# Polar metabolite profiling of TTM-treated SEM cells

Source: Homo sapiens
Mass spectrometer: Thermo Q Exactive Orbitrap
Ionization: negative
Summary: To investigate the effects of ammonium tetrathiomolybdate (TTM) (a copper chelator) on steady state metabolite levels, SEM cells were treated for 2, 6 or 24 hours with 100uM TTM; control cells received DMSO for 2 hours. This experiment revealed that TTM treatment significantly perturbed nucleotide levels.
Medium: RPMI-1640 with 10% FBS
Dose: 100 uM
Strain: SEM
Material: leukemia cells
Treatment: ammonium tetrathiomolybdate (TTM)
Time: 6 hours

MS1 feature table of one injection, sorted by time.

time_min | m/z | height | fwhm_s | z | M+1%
9.82 | 477.068 | 4.0e5 | 16 | - | -
9.82 | 179.035 | 3.0e5 | 10 | - | -
9.82 | 523.073 | 2.7e5 | 6 | - | -
9.84 | 566.113 | 9.2e5 | 13 | - | -
9.84 | 144.030 | 6.0e5 | 20 | - | -
9.84 | 446.033 | 6.0e5 | 14 | - | -
9.84 | 189.004 | 3.8e5 | 30 | - | -
9.84 | 493.063 | 3.5e5 | 10 | - | -
9.84 | 273.072 | 3.4e5 | 15 | - | -
9.84 | 116.983 | 2.4e5 | 9 | - | -
9.86 | 346.056 | 3.3e5 | 14 | - | -
9.86 | 209.009 | 3.2e5 | 16 | - | -
9.86 | 428.027 | 2.8e5 | 20 | - | -
9.86 | 366.074 | 2.6e5 | 6 | - | -
9.86 | 135.945 | 2.4e5 | 15 | - | -
9.88 | 319.030 | 1.7e6 | 17 | 1 | 14
9.88 | 363.073 | 1.4e6 | 14 | - | -
9.88 | 469.083 | 3.8e5 | 16 | - | -
9.88 | 276.061 | 3.7e5 | 22 | - | -
9.88 | 151.040 | 3.2e5 | 15 | - | -
9.88 | 341.109 | 2.8e5 | 12 | - | -
9.88 | 358.050 | 2.6e5 | 14 | - | -
9.88 | 407.094 | 2.3e5 | 12 | - | -
9.90 | 88.040 | 5.8e5 | 14 | - | -
9.90 | 368.062 | 2.8e5 | 32 | - | -
9.91 | 125.024 | 2.9e6 | 17 | - | -
9.91 | 97.029 | 6.4e5 | 12 | - | -
9.91 | 486.122 | 4.4e5 | 15 | - | -
9.91 | 232.945 | 4.1e5 | 15 | - | -
9.93 | 285.025 | 9.3e5 | 48 | - | -
9.93 | 160.025 | 8.5e5 | 13 | - | -
9.93 | 427.025 | 6.0e5 | 22 | - | -
9.93 | 191.056 | 2.8e5 | 30 | - | -
9.93 | 378.065 | 2.7e5 | 21 | - | -
9.95 | 304.067 | 3.6e6 | 24 | 1 | 14
9.95 | 119.035 | 1.8e6 | 15 | - | -
9.95 | 111.045 | 5.1e5 | 23 | - | -
9.95 | 186.953 | 4.7e5 | 22 | - | -
9.95 | 481.540 | 4.2e5 | 13 | - | -
9.95 | 164.049 | 3.9e5 | 13 | - | -
9.95 | 203.067 | 3.0e5 | 12 | - | -
9.95 | 381.542 | 2.9e5 | 16 | - | -
9.95 | 193.007 | 2.3e5 | 7 | - | -
9.95 | 182.964 | 2.2e5 | 15 | - | -
9.97 | 223.045 | 3.3e6 | 14 | - | -
9.97 | 133.014 | 3.3e6 | 14 | - | -
9.97 | 414.067 | 1.8e6 | 43 | - | -
9.97 | 204.051 | 1.3e6 | 27 | - | -
9.97 | 248.077 | 9.6e5 | 23 | - | -
9.97 | 218.066 | 6.8e5 | 16 | - | -
9.97 | 288.044 | 2.8e5 | 24 | - | -
9.97 | 325.067 | 2.6e5 | 15 | - | -
9.97 | 789.142 | 2.6e5 | 6 | - | -
9.97 | 141.055 | 2.3e5 | 8 | - | -
9.99 | 329.051 | 1.6e6 | 27 | - | -
9.99 | 442.120 | 5.4e5 | 16 | - | -
9.99 | 294.082 | 4.3e5 | 37 | - | -
9.99 | 116.035 | 4.0e5 | 93 | - | -
9.99 | 227.201 | 2.6e5 | 28 | - | -
10.01 | 222.061 | 3.4e6 | 18 | - | -
10.01 | 302.533 | 1.2e6 | 13 | - | -
10.01 | 347.122 | 1.0e6 | 16 | - | -
10.01 | 353.072 | 9.0e5 | 38 | - | -
10.01 | 98.025 | 6.6e5 | 25 | - | -
10.01 | 284.041 | 5.4e5 | 24 | - | -
10.01 | 347.041 | 3.4e5 | 24 | - | -
10.01 | 390.104 | 3.4e5 | 24 | - | -
10.01 | 418.099 | 2.7e5 | 23 | - | -
10.01 | 266.088 | 2.3e5 | 8 | - | -
10.03 | 357.046 | 1.7e6 | 25 | - | -
10.03 | 279.939 | 1.5e6 | 20 | - | -
10.03 | 337.105 | 1.5e6 | 16 | - | -
10.03 | 375.074 | 1.3e6 | 16 | - | -
10.03 | 365.072 | 1.3e6 | 35 | - | -
10.03 | 303.035 | 1.3e6 | 51 | - | -
10.03 | 423.078 | 1.3e6 | 24 | - | -
10.03 | 219.014 | 1.0e6 | 27 | - | -
10.03 | 220.046 | 8.7e5 | 46 | - | -
10.03 | 228.014 | 7.2e5 | 16 | - | -
10.03 | 73.029 | 6.4e5 | 15 | - | -
10.03 | 469.119 | 4.9e5 | 24 | - | -
10.03 | 428.064 | 4.6e5 | 14 | - | -
10.03 | 164.049 | 4.5e5 | 17 | - | -
10.03 | 348.056 | 4.2e5 | 15 | - | -
10.03 | 336.109 | 4.0e5 | 14 | - | -
10.03 | 441.088 | 2.5e5 | 14 | - | -
10.05 | 182.009 | 3.7e6 | 43 | - | -
10.05 | 257.981 | 3.6e6 | 6 | - | -
10.05 | 165.059 | 3.0e6 | 23 | 1 | 21
10.05 | 279.052 | 2.7e6 | 6 | - | -
10.05 | 309.063 | 2.0e6 | 5 | - | -
10.05 | 287.040 | 1.8e6 | 56 | - | -
10.05 | 256.046 | 1.2e6 | 24 | - | -
10.05 | 259.984 | 1.2e6 | 10 | - | -
10.05 | 308.980 | 1.0e6 | 5 | - | -
10.05 | 276.072 | 9.7e5 | 68 | - | -
10.05 | 481.039 | 7.4e5 | 20 | - | -
10.05 | 186.038 | 7.3e5 | 17 | - | -
10.05 | 308.079 | 7.3e5 | 21 | - | -
10.05 | 337.057 | 7.1e5 | 16 | - | -
10.05 | 276.987 | 6.8e5 | 8 | - | -
10.05 | 394.938 | 6.3e5 | 5 | - | -
10.05 | 613.141 | 4.9e5 | 14 | - | -
10.05 | 138.986 | 4.7e5 | 10 | - | -
10.05 | 163.017 | 4.5e5 | 16 | - | -
10.05 | 375.091 | 2.9e5 | 26 | - | -
10.05 | 416.083 | 2.5e5 | 16 | - | -
10.05 | 240.014 | 2.5e5 | 30 | - | -
10.07 | 351.102 | 5.8e5 | 14 | - | -
10.07 | 338.089 | 4.9e5 | 23 | - | -
10.07 | 225.040 | 4.1e5 | 23 | - | -
10.07 | 361.017 | 4.1e5 | 7 | - | -
10.07 | 164.050 | 4.0e5 | 13 | - | -
10.07 | 427.109 | 3.2e5 | 13 | - | -
10.07 | 210.040 | 3.2e5 | 35 | - | -
10.07 | 393.103 | 3.0e5 | 12 | - | -
10.07 | 438.125 | 2.6e5 | 21 | - | -
10.07 | 329.120 | 2.2e5 | 7 | - | -
10.09 | 336.074 | 1.6e6 | 9 | - | -
10.09 | 316.067 | 1.4e6 | 14 | - | -
10.09 | 176.056 | 6.0e5 | 52 | - | -
10.09 | 453.088 | 4.8e5 | 20 | - | -
10.09 | 435.094 | 4.1e5 | 15 | - | -
10.09 | 124.040 | 3.2e5 | 95 | - | -
10.11 | 264.072 | 3.7e6 | 30 | 1 | 10
10.11 | 439.109 | 3.5e6 | 48 | 1 | 19
10.11 | 228.051 | 3.0e6 | 15 | 1 | 10
10.11 | 268.030 | 6.3e5 | 21 | - | -
10.11 | 185.045 | 5.9e5 | 67 | - | -
10.11 | 202.072 | 5.6e5 | 25 | - | -
10.11 | 386.072 | 4.9e5 | 16 | - | -
10.11 | 335.078 | 4.1e5 | 14 | - | -
10.11 | 195.029 | 3.9e5 | 51 | - | -
10.11 | 392.083 | 3.7e5 | 29 | - | -
10.11 | 168.990 | 3.7e5 | 12 | - | -
10.11 | 183.012 | 3.6e5 | 33 | - | -
10.11 | 336.093 | 3.3e5 | 31 | - | -
10.11 | 406.099 | 3.2e5 | 35 | - | -
10.11 | 434.094 | 2.8e5 | 17 | - | -
10.11 | 373.077 | 2.8e5 | 22 | - | -
10.11 | 210.004 | 2.8e5 | 7 | - | -
10.11 | 308.062 | 2.7e5 | 39 | - | -
10.11 | 370.078 | 2.4e5 | 16 | - | -
10.11 | 400.069 | 2.3e5 | 9 | - | -
10.13 | 280.067 | 2.7e6 | 12 | 1 | 11
10.13 | 250.056 | 2.2e6 | 27 | - | -
10.13 | 252.072 | 2.1e6 | 17 | - | -
10.13 | 290.051 | 1.9e6 | 17 | 1 | 25
10.13 | 363.056 | 1.9e6 | 18 | - | -
10.13 | 148.033 | 8.3e5 | 40 | - | -
10.13 | 303.072 | 7.8e5 | 28 | - | -
10.13 | 269.030 | 7.2e5 | 25 | - | -
10.13 | 96.009 | 3.9e5 | 94 | - | -
10.13 | 333.082 | 3.4e5 | 23 | - | -
10.13 | 376.088 | 3.1e5 | 18 | - | -
10.13 | 310.056 | 2.7e5 | 23 | - | -
10.13 | 398.072 | 2.4e5 | 17 | - | -
10.13 | 319.047 | 2.3e5 | 10 | - | -
10.15 | 341.072 | 1.7e6 | 30 | 1 | 12
10.15 | 193.014 | 1.1e6 | 12 | - | -
10.15 | 307.030 | 5.0e5 | 29 | - | -
10.15 | 350.089 | 4.4e5 | 23 | - | -
10.15 | 425.094 | 3.7e5 | 42 | - | -
10.15 | 374.073 | 3.6e5 | 27 | - | -
10.15 | 404.083 | 3.0e5 | 57 | - | -
10.15 | 449.093 | 2.9e5 | 22 | - | -
10.15 | 170.046 | 2.8e5 | 32 | - | -
10.15 | 171.066 | 2.6e5 | 103 | - | -
10.15 | 421.098 | 2.4e5 | 23 | - | -
10.15 | 318.046 | 2.3e5 | 12 | - | -
10.15 | 361.041 | 2.2e5 | 20 | - | -
10.16 | 388.088 | 3.0e5 | 28 | - | -
10.16 | 182.964 | 2.2e5 | 23 | - | -
10.18 | 291.072 | 1.8e6 | 10 | - | -
10.18 | 230.066 | 6.4e5 | 14 | - | -
10.18 | 379.069 | 6.2e5 | 13 | - | -
10.18 | 351.074 | 5.4e5 | 18 | - | -
10.18 | 331.067 | 4.3e5 | 36 | - | -
10.18 | 218.038 | 4.3e5 | 15 | - | -
10.18 | 229.976 | 2.6e5 | 59 | - | -
10.18 | 328.923 | 2.4e5 | 45 | - | -
10.18 | 163.073 | 2.4e5 | 8 | - | -
10.20 | 189.040 | 1.8e6 | 14 | - | -
10.20 | 380.064 | 1.7e6 | 14 | - | -
10.20 | 111.008 | 9.3e5 | 13 | - | -
10.20 | 213.004 | 3.1e5 | 46 | - | -
10.20 | 103.040 | 3.1e5 | 31 | - | -
10.20 | 108.004 | 2.4e5 | 30 | - | -
10.20 | 209.009 | 2.4e5 | 8 | - | -
10.22 | 384.057 | 3.3e6 | 19 | 1 | 17
10.22 | 243.014 | 5.7e5 | 24 | - | -
10.22 | 340.067 | 2.9e5 | 37 | - | -
10.22 | 442.045 | 2.7e5 | 13 | - | -
10.22 | 459.904 | 2.5e5 | 31 | - | -
10.22 | 118.004 | 2.5e5 | 35 | - | -
10.22 | 312.072 | 2.2e5 | 8 | - | -
10.24 | 444.058 | 7.8e5 | 19 | - | -
10.24 | 509.058 | 3.1e5 | 17 | - | -
10.26 | 327.082 | 4.7e5 | 19 | - | -
10.26 | 481.063 | 4.0e5 | 10 | - | -
10.26 | 178.992 | 3.1e5 | 103 | - | -
10.26 | 190.072 | 2.2e5 | 12 | - | -
10.28 | 282.082 | 1.2e6 | 15 | - | -
10.28 | 207.003 | 4.2e5 | 8 | - | -
10.28 | 215.067 | 2.9e5 | 14 | - | -
10.28 | 390.080 | 2.8e5 | 9 | - | -
10.30 | 257.981 | 2.5e6 | 7 | - | -
10.30 | 101.024 | 2.5e6 | 16 | - | -
10.30 | 381.048 | 1.7e6 | 17 | - | -
10.30 | 228.996 | 1.3e6 | 17 | - | -
10.30 | 118.998 | 9.3e5 | 19 | - | -
10.30 | 161.009 | 8.9e5 | 31 | - | -
10.30 | 602.986 | 7.1e5 | 5 | - | -
10.30 | 459.000 | 5.7e5 | 15 | - | -
10.30 | 123.902 | 4.8e5 | 70 | - | -
10.30 | 259.984 | 4.3e5 | 7 | - | -
10.30 | 394.991 | 4.0e5 | 19 | - | -
10.30 | 393.048 | 4.0e5 | 13 | - | -
10.30 | 497.059 | 3.4e5 | 15 | - | -
10.30 | 260.992 | 2.9e5 | 25 | - | -
10.30 | 110.991 | 2.8e5 | 20 | - | -
10.30 | 193.007 | 2.2e5 | 12 | - | -
10.32 | 437.018 | 2.6e6 | 13 | 1 | 16
10.32 | 598.102 | 9.0e5 | 10 | - | -
10.32 | 118.051 | 7.4e5 | 17 | - | -
10.32 | 277.020 | 2.9e5 | 17 | - | -
10.32 | 501.072 | 2.9e5 | 15 | - | -
10.32 | 534.969 | 2.6e5 | 13 | - | -
10.32 | 169.007 | 2.2e5 | 10 | - | -
10.34 | 326.081 | 1.8e6 | 17 | - | -
10.34 | 438.982 | 6.0e5 | 9 | - | -
10.34 | 456.992 | 5.0e5 | 12 | - | -
10.34 | 310.988 | 3.9e5 | 17 | - | -
10.34 | 499.057 | 3.3e5 | 9 | - | -
10.34 | 266.998 | 2.8e5 | 37 | - | -
10.34 | 189.021 | 2.8e5 | 14 | - | -
10.34 | 244.970 | 2.3e5 | 12 | - | -
10.36 | 245.971 | 1.4e6 | 17 | - | -
10.36 | 163.017 | 6.2e5 | 40 | - | -
10.36 | 140.012 | 5.3e5 | 21 | - | -
10.36 | 207.024 | 4.4e5 | 13 | - | -
10.36 | 154.942 | 3.1e5 | 39 | - | -
10.36 | 163.113 | 2.7e5 | 32 | - | -
10.38 | 163.033 | 4.0e5 | 16 | - | -
10.38 | 452.993 | 3.2e5 | 13 | - | -
10.40 | 419.046 | 1.1e6 | 15 | - | -
10.40 | 312.093 | 8.4e5 | 23 | - | -
10.40 | 480.981 | 4.1e5 | 22 | - | -
10.40 | 229.011 | 2.4e5 | 15 | - | -
10.42 | 260.041 | 2.0e6 | 20 | 1 | 10
10.42 | 352.041 | 3.3e5 | 24 | - | -
10.43 | 251.040 | 2.4e6 | 36 | 1 | 11
10.43 | 413.057 | 5.9e5 | 12 | - | -
10.43 | 97.029 | 5.8e5 | 14 | - | -
10.43 | 326.925 | 4.6e5 | 52 | - | -
10.43 | 261.108 | 4.3e5 | 9 | - | -
10.43 | 172.025 | 2.9e5 | 17 | - | -
10.43 | 348.056 | 2.7e5 | 14 | - | -
10.43 | 210.004 | 2.3e5 | 16 | - | -
10.45 | 302.051 | 1.3e6 | 21 | - | -
10.45 | 137.035 | 2.4e5 | 27 | - | -
10.47 | 337.041 | 8.2e5 | 22 | - | -
10.47 | 225.004 | 6.2e5 | 16 | - | -
10.49 | 259.022 | 8.4e5 | 13 | - | -
10.49 | 253.056 | 7.4e5 | 13 | - | -
10.49 | 568.092 | 2.8e5 | 9 | - | -
10.49 | 259.056 | 2.5e5 | 8 | - | -
10.51 | 333.059 | 9.3e5 | 13 | - | -
10.51 | 313.020 | 5.5e5 | 22 | - | -
10.51 | 176.028 | 3.8e5 | 22 | - | -
10.53 | 385.026 | 2.1e6 | 19 | 1 | 14
10.53 | 407.007 | 1.1e6 | 8 | - | -
10.53 | 109.040 | 1.0e6 | 10 | - | -
10.53 | 398.978 | 2.8e5 | 7 | - | -
10.55 | 407.083 | 1.3e6 | 28 | - | -
10.55 | 376.997 | 1.2e6 | 10 | - | -
10.55 | 198.985 | 7.8e5 | 16 | - | -
10.55 | 280.977 | 4.7e5 | 17 | - | -
10.55 | 350.053 | 2.8e5 | 20 | - | -
10.55 | 448.073 | 2.7e5 | 14 | - | -
10.57 | 263.040 | 2.8e6 | 52 | - | -
10.57 | 88.988 | 4.4e5 | 13 | - | -
10.57 | 276.929 | 3.1e5 | 19 | - | -
10.57 | 506.059 | 3.1e5 | 9 | - | -
10.57 | 237.999 | 2.7e5 | 9 | - | -
10.57 | 477.032 | 2.3e5 | 8 | - | -
10.59 | 165.029 | 1.0e6 | 44 | - | -
10.59 | 100.985 | 3.8e5 | 58 | - | -
10.59 | 176.020 | 2.8e5 | 14 | - | -
10.59 | 366.104 | 2.3e5 | 20 | - | -
10.59 | 202.035 | 2.3e5 | 16 | - | -
10.59 | 331.030 | 2.3e5 | 19 | - | -
10.59 | 248.973 | 2.3e5 | 7 | - | -
10.59 | 199.990 | 2.3e5 | 9 | - | -
10.61 | 71.014 | 8.3e5 | 14 | - | -
10.61 | 420.058 | 3.4e5 | 13 | - | -
10.63 | 275.021 | 3.0e6 | 10 | 1 | 11
10.63 | 291.016 | 2.6e6 | 15 | - | -
10.63 | 247.026 | 2.3e6 | 14 | - | -
10.63 | 305.032 | 2.1e6 | 13 | - | -
10.63 | 396.971 | 2.0e6 | 15 | - | -
10.63 | 219.031 | 1.5e6 | 14 | - | -
10.63 | 277.037 | 1.4e6 | 21 | - | -
10.63 | 105.023 | 1.2e6 | 14 | - | -
10.63 | 290.020 | 7.6e5 | 13 | - | -
10.63 | 352.981 | 7.5e5 | 10 | - | -
10.63 | 274.024 | 7.2e5 | 9 | - | -
10.63 | 270.061 | 5.0e5 | 17 | - | -
10.63 | 88.988 | 5.0e5 | 7 | - | -
10.63 | 246.029 | 4.8e5 | 12 | - | -
10.63 | 189.004 | 4.4e5 | 17 | - | -
10.63 | 436.054 | 3.8e5 | 12 | - | -
10.63 | 306.046 | 3.5e5 | 20 | - | -
10.63 | 415.052 | 3.0e5 | 25 | - | -
10.63 | 227.201 | 2.7e5 | 32 | - | -
10.63 | 430.043 | 2.7e5 | 13 | - | -
10.63 | 336.046 | 2.4e5 | 10 | - | -
10.63 | 248.077 | 2.4e5 | 10 | - | -
10.63 | 431.082 | 2.2e5 | 6 | - | -
10.65 | 168.990 | 9.6e5 | 12 | - | -
10.65 | 133.009 | 8.5e5 | 15 | - | -
10.65 | 105.014 | 5.3e5 | 13 | - | -
10.65 | 347.002 | 4.7e5 | 12 | - | -
10.65 | 179.008 | 3.3e5 | 17 | - | -
10.67 | 445.053 | 9.2e5 | 10 | - | -
10.67 | 705.971 | 7.8e5 | 14 | - | -
10.67 | 248.041 | 5.5e5 | 39 | - | -
10.67 | 158.009 | 3.5e5 | 22 | - | -
10.69 | 414.051 | 2.1e6 | 12 | - | -
10.69 | 237.025 | 1.9e6 | 17 | - | -
10.69 | 86.025 | 8.7e5 | 21 | - | -
10.69 | 255.014 | 4.6e5 | 14 | - | -
10.69 | 364.057 | 3.9e5 | 10 | - | -
10.69 | 428.027 | 3.6e5 | 24 | - | -
10.69 | 249.061 | 3.1e5 | 7 | - | -
10.69 | 453.087 | 2.5e5 | 22 | - | -
10.69 | 361.041 | 2.3e5 | 15 | - | -
10.70 | 99.009 | 2.4e6 | 13 | - | -
10.70 | 421.042 | 2.3e6 | 12 | - | -
10.70 | 233.030 | 1.9e6 | 58 | - | -
10.70 | 161.045 | 1.8e6 | 13 | - | -
10.70 | 219.014 | 1.4e6 | 12 | - | -
10.70 | 378.048 | 1.4e6 | 9 | 1 | 22
10.70 | 365.053 | 1.3e6 | 9 | - | -
10.70 | 350.072 | 1.3e6 | 20 | - | -
10.70 | 391.031 | 1.0e6 | 9 | - | -
10.70 | 444.061 | 7.5e5 | 14 | - | -
10.70 | 408.058 | 7.4e5 | 13 | - | -
10.70 | 579.065 | 6.3e5 | 10 | - | -
10.70 | 319.030 | 6.0e5 | 14 | - | -
10.70 | 545.967 | 5.6e5 | 15 | - | -
10.70 | 348.037 | 5.3e5 | 10 | - | -
10.70 | 366.009 | 4.9e5 | 15 | - | -
10.70 | 307.030 | 4.6e5 | 19 | - | -
10.70 | 351.026 | 4.6e5 | 20 | - | -
10.70 | 304.035 | 4.5e5 | 12 | - | -
10.70 | 449.037 | 4.4e5 | 19 | - | -
10.70 | 252.014 | 4.4e5 | 9 | - | -
10.70 | 493.063 | 3.6e5 | 10 | - | -
10.70 | 407.062 | 3.3e5 | 16 | - | -
10.70 | 264.044 | 3.3e5 | 54 | - | -
10.70 | 337.058 | 3.3e5 | 27 | - | -
10.70 | 447.077 | 3.2e5 | 9 | - | -
10.70 | 384.039 | 3.1e5 | 15 | - | -
10.70 | 708.022 | 2.7e5 | 7 | - | -
10.70 | 124.004 | 2.5e5 | 20 | - | -
10.70 | 266.059 | 2.4e5 | 27 | - | -
10.72 | 315.035 | 3.6e6 | 13 | 1 | 16
10.72 | 392.027 | 3.0e6 | 7 | - | -
10.72 | 134.045 | 2.8e6 | 10 | - | -
10.72 | 403.032 | 1.6e6 | 8 | - | -
10.72 | 335.042 | 1.5e6 | 17 | - | -
10.72 | 507.042 | 1.5e6 | 9 | - | -
10.72 | 226.035 | 1.2e6 | 17 | - | -
10.72 | 320.030 | 1.0e6 | 17 | - | -
10.72 | 451.052 | 8.6e5 | 32 | - | -
10.72 | 373.041 | 7.2e5 | 28 | - | -
10.72 | 162.040 | 7.1e5 | 13 | - | -
10.72 | 78.959 | 5.5e5 | 22 | - | -
10.72 | 402.036 | 4.7e5 | 7 | - | -
10.72 | 377.052 | 4.6e5 | 12 | - | -
10.72 | 297.025 | 4.6e5 | 13 | - | -
10.72 | 491.048 | 3.0e5 | 10 | - | -
10.72 | 389.052 | 2.9e5 | 10 | - | -
10.72 | 516.972 | 2.9e5 | 7 | - | -
10.72 | 363.037 | 2.8e5 | 20 | - | -
10.72 | 587.979 | 2.4e5 | 13 | - | -
10.72 | 433.061 | 2.2e5 | 13 | - | -
10.74 | 426.021 | 3.0e6 | 17 | 1 | 15
10.74 | 206.030 | 2.0e6 | 13 | - | -
10.74 | 201.040 | 1.4e6 | 10 | - | -
10.74 | 240.998 | 1.1e6 | 15 | - | -
10.74 | 497.058 | 9.5e5 | 16 | - | -
10.74 | 278.051 | 4.0e5 | 27 | - | -
10.74 | 444.077 | 4.0e5 | 22 | - | -
10.76 | 414.067 | 2.4e6 | 20 | 1 | 19
10.76 | 146.009 | 1.7e6 | 14 | - | -
10.76 | 433.042 | 1.1e6 | 16 | - | -
10.76 | 335.006 | 5.1e5 | 8 | - | -
10.76 | 157.087 | 3.5e5 | 69 | - | -
